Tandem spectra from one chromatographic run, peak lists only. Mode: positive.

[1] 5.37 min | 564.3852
BEGIN PEAKS
240.1233:6
258.1357:22
322.1959:5
370.2569:26
392.2417:11
393.2410:5
452.2622:11
482.3850:29
483.3901:12
504.3664:51
505.3665:23
561.3621:5
564.3844:100
END PEAKS

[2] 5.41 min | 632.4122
BEGIN PEAKS
216.1287:5
234.1443:3
244.1285:3
251.0926:8
266.1371:4
290.1436:3
293.1734:10
308.1525:7
460.2643:10
461.2685:6
516.3324:3
518.2703:3
520.2843:5
572.3956:17
573.3929:7
575.3503:8
629.4219:10
630.3992:18
632.4129:100
END PEAKS

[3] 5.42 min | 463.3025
BEGIN PEAKS
351.1795:17
352.1761:6
407.2440:3
463.3028:100
END PEAKS

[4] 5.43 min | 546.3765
BEGIN PEAKS
197.0801:3
207.0626:5
225.0732:17
281.1361:8
377.1975:9
432.2332:5
434.2524:9
437.2151:15
489.3212:32
490.3176:7
491.3286:5
543.3950:6
544.3667:20
546.3766:100
END PEAKS

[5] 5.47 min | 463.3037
BEGIN PEAKS
351.1785:19
352.1825:3
353.1890:1
407.2399:3
461.3579:1
463.3035:100
END PEAKS

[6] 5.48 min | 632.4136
BEGIN PEAKS
244.1311:4
251.0968:4
262.1478:4
266.1367:5
293.1703:7
308.1479:4
458.2387:3
460.2647:7
461.2798:5
516.3301:3
517.3352:3
520.2914:4
570.3827:3
572.3883:14
573.3976:4
629.4148:11
630.4019:12
632.4142:100
END PEAKS

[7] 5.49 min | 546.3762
BEGIN PEAKS
377.1957:4
432.2323:4
434.2503:10
437.2153:7
489.3157:11
544.3625:17
546.3767:100
END PEAKS

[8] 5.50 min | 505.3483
BEGIN PEAKS
393.2230:20
503.3354:21
505.3513:100
END PEAKS

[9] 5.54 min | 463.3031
BEGIN PEAKS
351.1818:17
463.3023:100
END PEAKS

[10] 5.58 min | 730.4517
BEGIN PEAKS
184.0700:5
254.1549:8
260.1626:10
272.1623:5
282.1491:12
300.1627:13
301.1655:3
306.1693:7
310.1417:3
318.1665:7
328.1558:6
346.1651:12
347.1605:3
364.1804:3
388.1741:3
498.2812:7
499.2776:5
500.2968:6
554.3439:3
558.2962:4
560.3274:4
573.4883:3
589.4946:5
590.5259:3
591.5296:3
610.4039:12
611.4075:4
612.4191:5
614.3707:3
619.3606:3
670.4321:15
671.4420:9
672.4517:9
728.4849:3
730.4502:100
END PEAKS

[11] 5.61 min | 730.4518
BEGIN PEAKS
254.1522:6
260.1642:4
272.1666:4
279.1673:2
282.1536:5
300.1612:9
302.1369:3
306.1719:7
307.1731:2
318.1676:7
328.1555:6
346.1649:10
347.1671:2
364.1728:3
388.1782:3
442.2229:3
448.1931:3
498.2857:7
502.2449:3
558.3075:5
559.3033:2
560.3237:6
563.5078:2
589.4933:4
590.4984:3
591.5359:3
610.4096:8
611.4076:3
612.4236:4
619.3486:2
670.4298:12
671.4423:6
672.4470:9
673.4493:3
728.5026:3
730.4493:100
END PEAKS

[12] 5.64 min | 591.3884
BEGIN PEAKS
349.1275:1
367.1390:2
461.2498:1
478.2714:1
479.2614:12
480.2632:4
481.2711:1
517.3170:1
535.3306:1
589.3813:1
591.3887:100
END PEAKS

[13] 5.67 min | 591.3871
BEGIN PEAKS
367.1396:1
461.2500:2
479.2609:10
480.2629:3
517.3183:1
591.3890:100
END PEAKS

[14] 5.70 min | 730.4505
BEGIN PEAKS
260.1616:9
288.1629:9
304.1582:14
306.1677:31
324.1804:11
328.1555:8
346.1703:9
362.2153:7
388.2341:16
477.3250:10
500.3009:21
552.4016:8
558.2963:7
560.3147:17
589.4930:10
612.4243:15
613.4234:14
670.4321:14
671.4453:10
672.4482:29
673.4496:13
727.4838:29
728.4750:29
730.4463:100
END PEAKS

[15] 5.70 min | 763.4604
BEGIN PEAKS
259.0970:8
277.1067:3
287.0899:6
305.0995:6
323.1164:6
419.1675:5
435.1891:5
476.2362:4
479.1927:5
531.2950:14
532.3057:4
588.3521:8
589.3458:4
591.3132:13
592.3117:6
643.4174:8
648.3749:6
700.4794:12
701.4749:7
703.4402:19
704.4425:15
759.4837:4
759.9775:4
760.4931:90
761.4985:53
763.4616:100
END PEAKS

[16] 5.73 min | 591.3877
BEGIN PEAKS
311.2934:2
367.1353:1
461.2463:2
479.2618:12
480.2650:3
588.4167:2
591.3876:100
END PEAKS

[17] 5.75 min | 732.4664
BEGIN PEAKS
242.1465:6
260.1652:9
306.1687:10
477.3187:8
500.3044:10
560.3162:13
561.3311:6
563.5020:7
589.5021:6
612.4251:8
671.4539:4
672.4497:19
673.4482:9
729.4697:6
729.9731:5
730.4500:31
732.4666:100
END PEAKS

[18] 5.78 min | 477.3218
BEGIN PEAKS
153.0483:4
171.0612:5
172.0658:1
253.0669:1
305.1740:6
306.1761:1
365.1945:20
366.1973:4
367.2021:1
417.2980:10
418.3013:3
474.3556:3
475.3534:1
477.3215:100
END PEAKS

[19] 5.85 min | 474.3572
BEGIN PEAKS
171.0597:2
360.2209:2
362.2291:19
363.2369:6
365.1979:5
417.2914:2
472.3411:5
474.3575:100
END PEAKS

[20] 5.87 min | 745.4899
BEGIN PEAKS
249.1538:4
254.1529:8
255.1409:4
272.1628:6
273.1431:3
277.1552:5
282.1577:5
295.1625:4
300.1667:7
318.1729:13
336.1827:15
379.2231:8
452.2796:6
491.3477:7
512.2991:15
549.4960:4
551.3655:4
552.3765:4
572.3224:7
575.5027:10
603.5283:6
624.4221:6
625.4487:5
626.4602:4
663.5042:8
664.4982:5
684.4498:12
685.4756:15
686.4715:13
745.4817:100
END PEAKS

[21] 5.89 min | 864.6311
BEGIN PEAKS
362.2309:6
365.1971:6
413.2705:7
472.3386:16
473.3451:6
474.3563:93
475.3570:24
476.3634:5
477.3206:100
478.3240:13
END PEAKS

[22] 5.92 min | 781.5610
BEGIN PEAKS
301.1429:7
391.2836:65
392.2859:17
413.2687:100
414.2693:23
END PEAKS

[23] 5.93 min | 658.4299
BEGIN PEAKS
201.1225:1
219.1391:1
228.1374:2
229.1316:1
246.1470:6
247.1395:1
256.1342:2
274.1438:7
275.1525:1
292.1552:10
293.1604:2
310.1660:3
311.1702:1
314.1373:3
315.1415:1
317.1697:1
374.1608:4
425.2603:1
426.2618:5
427.2673:1
486.2844:7
487.2894:2
538.3902:3
539.3907:1
546.3033:5
547.3096:1
598.4072:9
599.4150:4
600.4224:1
655.4647:1
656.4720:1
658.4316:100
END PEAKS

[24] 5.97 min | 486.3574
BEGIN PEAKS
262.1071:2
374.2304:26
375.2350:6
376.2368:1
483.3607:2
486.3567:100
END PEAKS

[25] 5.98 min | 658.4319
BEGIN PEAKS
219.1356:1
228.1382:4
229.1267:1
246.1470:6
247.1349:2
256.1318:3
257.1351:1
274.1409:6
275.1406:1
292.1537:12
310.1673:5
314.1332:2
374.1546:3
426.2617:6
427.2618:1
434.1786:2
486.2817:7
487.2872:3
538.3810:4
539.3901:1
546.3072:6
547.3160:2
598.4065:14
599.4172:5
600.4061:2
655.4514:2
656.4538:1
658.4301:100
END PEAKS

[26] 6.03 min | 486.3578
BEGIN PEAKS
262.1060:2
374.2311:27
375.2344:7
376.2409:1
483.3602:3
486.3570:100
END PEAKS

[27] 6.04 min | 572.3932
BEGIN PEAKS
202.1210:6
220.1350:2
247.1022:3
248.1260:7
266.1370:5
267.1452:2
288.1218:3
317.1753:2
331.2399:2
332.2331:2
348.1381:2
400.2443:8
401.2499:3
460.2695:11
461.2849:5
462.3050:2
512.3732:13
513.3785:4
569.3198:9
570.3250:3
572.3926:100
END PEAKS

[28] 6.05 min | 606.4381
BEGIN PEAKS
189.1282:8
190.1195:6
217.1218:10
235.1301:7
258.1486:43
259.1535:9
276.1601:100
277.1635:17
294.1698:7
304.1566:9
322.1649:39
323.1697:5
336.1830:49
337.1857:9
364.1776:13
365.1795:5
382.1817:16
434.2917:51
435.2968:17
448.3051:10
494.3087:22
495.3131:8
604.3414:13
604.8456:7
606.4352:77
END PEAKS

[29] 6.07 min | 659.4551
BEGIN PEAKS
223.1435:4
247.1373:1
251.1395:2
269.1504:6
270.1531:1
292.1538:2
305.1501:2
307.2019:1
331.1977:2
333.1454:5
334.1341:5
335.1974:2
353.2065:4
357.2506:3
375.1908:2
381.2773:4
382.2799:2
386.2292:1
417.2750:4
418.2720:1
443.3254:2
444.3289:2
445.2671:1
465.3303:4
466.3373:2
487.3145:3
547.3350:6
548.3331:3
577.4580:6
578.4698:2
599.4413:19
600.4417:6
601.4500:1
656.4021:2
657.3711:5
659.4615:100
END PEAKS

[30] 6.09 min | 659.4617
BEGIN PEAKS
223.1447:4
251.1314:1
269.1511:8
270.1625:1
274.1288:2
306.2037:2
307.2071:1
331.1985:2
333.1445:5
334.1285:4
353.2103:6
354.2131:1
357.2543:2
375.1950:2
381.2746:3
417.2744:5
418.2654:1
435.2133:1
443.3210:2
444.3312:1
446.2586:1
463.2879:1
465.3348:4
466.3358:2
487.3169:4
488.3063:2
547.3361:5
548.3349:2
577.4538:9
578.4592:4
599.4376:21
600.4453:8
601.4483:3
657.3807:4
657.9162:1
659.4614:100
END PEAKS

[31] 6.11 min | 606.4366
BEGIN PEAKS
217.1208:3
235.1320:2
258.1519:4
259.1609:2
263.1275:2
276.1609:17
277.1613:3
304.1557:3
322.1658:12
323.1637:3
336.1815:4
364.2483:6
365.2391:3
382.1852:3
392.2411:2
434.2899:8
435.2918:3
494.3073:14
495.3136:3
604.3477:3
604.8353:2
606.4345:100
END PEAKS

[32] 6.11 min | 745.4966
BEGIN PEAKS
194.9977:3
249.1622:6
250.1633:2
260.1310:3
277.1575:5
278.1483:2
295.1673:7
333.2185:3
361.2823:2
379.2239:13
380.2292:3
399.2283:3
407.2934:2
439.2415:3
461.2238:2
469.3354:2
472.2744:2
491.3514:8
492.3508:3
513.3333:4
514.3340:2
529.3612:4
530.3637:2
551.3685:5
573.3491:4
574.3558:2
603.4839:2
625.4578:3
626.4528:2
663.4968:9
664.4946:3
685.4752:28
686.4780:10
687.4739:3
742.4730:2
745.4968:100
END PEAKS

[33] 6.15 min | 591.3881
BEGIN PEAKS
193.0456:1
211.0563:1
229.0688:1
285.1324:1
307.1146:1
367.1301:1
405.1920:1
419.2397:1
420.2413:1
423.1986:1
479.2614:11
480.2642:2
481.2744:1
531.3636:3
532.3661:1
533.3730:1
535.3225:1
588.4218:1
589.4279:2
591.3885:100
END PEAKS

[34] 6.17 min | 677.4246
BEGIN PEAKS
193.0808:7
237.0789:6
239.0911:20
251.0913:5
279.0873:12
280.0892:5
294.1345:3
297.0959:4
305.1765:3
313.1574:3
335.2166:5
353.1553:3
421.2555:4
505.2797:4
561.3338:3
565.2949:4
617.4052:13
618.4046:9
619.4164:8
674.4620:28
675.4653:25
677.4248:100
END PEAKS

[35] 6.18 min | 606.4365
BEGIN PEAKS
217.1237:3
258.1477:4
276.1611:26
277.1614:4
304.1550:16
305.1617:3
322.1661:100
323.1703:21
324.1675:3
388.2856:5
434.2911:27
435.2920:11
546.4146:14
547.4199:5
606.4349:25
END PEAKS

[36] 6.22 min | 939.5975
BEGIN PEAKS
471.2392:1
583.3632:1
661.4016:2
662.4164:1
935.5958:1
937.5914:1
939.5986:100
END PEAKS

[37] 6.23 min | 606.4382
BEGIN PEAKS
216.1355:3
234.1465:4
235.1282:4
258.1527:5
262.1472:5
276.1619:22
277.1618:6
304.1541:21
305.1550:6
322.1657:100
323.1703:23
324.1699:4
388.2872:5
434.2884:33
435.2913:11
546.4120:14
547.4154:8
603.4301:4
604.3959:3
604.8397:6
END PEAKS

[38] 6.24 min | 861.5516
BEGIN PEAKS
268.1672:6
286.1819:5
296.1650:8
297.1667:5
303.1224:5
314.1765:22
321.1343:12
324.1599:6
332.1831:16
342.1683:10
360.1801:10
361.1888:5
378.1943:12
415.1753:40
416.1820:8
471.2381:34
472.2366:10
527.2978:37
528.3091:17
563.2300:6
581.2364:8
582.2431:6
619.2885:9
628.3792:10
675.3539:5
688.3954:5
689.4052:5
740.5146:14
741.5090:10
798.5104:6
799.5464:5
800.5283:30
801.5304:13
858.5364:34
859.5429:22
861.5515:100
END PEAKS

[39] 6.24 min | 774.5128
BEGIN PEAKS
242.1525:3
249.1141:1
260.1664:4
270.1476:2
277.1096:3
288.1600:6
295.1177:2
306.1697:5
316.1546:5
317.1589:1
332.1519:2
334.1654:9
335.1705:1
352.1797:3
381.3338:2
430.2199:2
490.2429:2
519.3010:1
542.3451:5
543.3477:2
600.3524:2
602.3668:6
603.3642:3
654.4708:6
655.4791:3
658.4321:2
662.3877:2
663.3889:2
712.4776:4
713.4791:2
714.4911:11
715.4958:5
716.4940:1
717.4613:2
772.4961:23
774.5112:100
END PEAKS

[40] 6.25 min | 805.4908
BEGIN PEAKS
389.2444:20
415.1774:35
527.3003:29
633.3660:43
634.3444:19
745.4830:77
746.4952:29
747.5032:24
802.5421:57
803.5129:100
END PEAKS

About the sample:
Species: Pseudomonas fluorescens
Mass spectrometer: Bruker micrOTOF II
Method: Bruker micrOTOF II LC-MS/MS
Setting: wheat rhizosphere
Data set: Large Pseudomonas UK Collection
Tags: proteomics
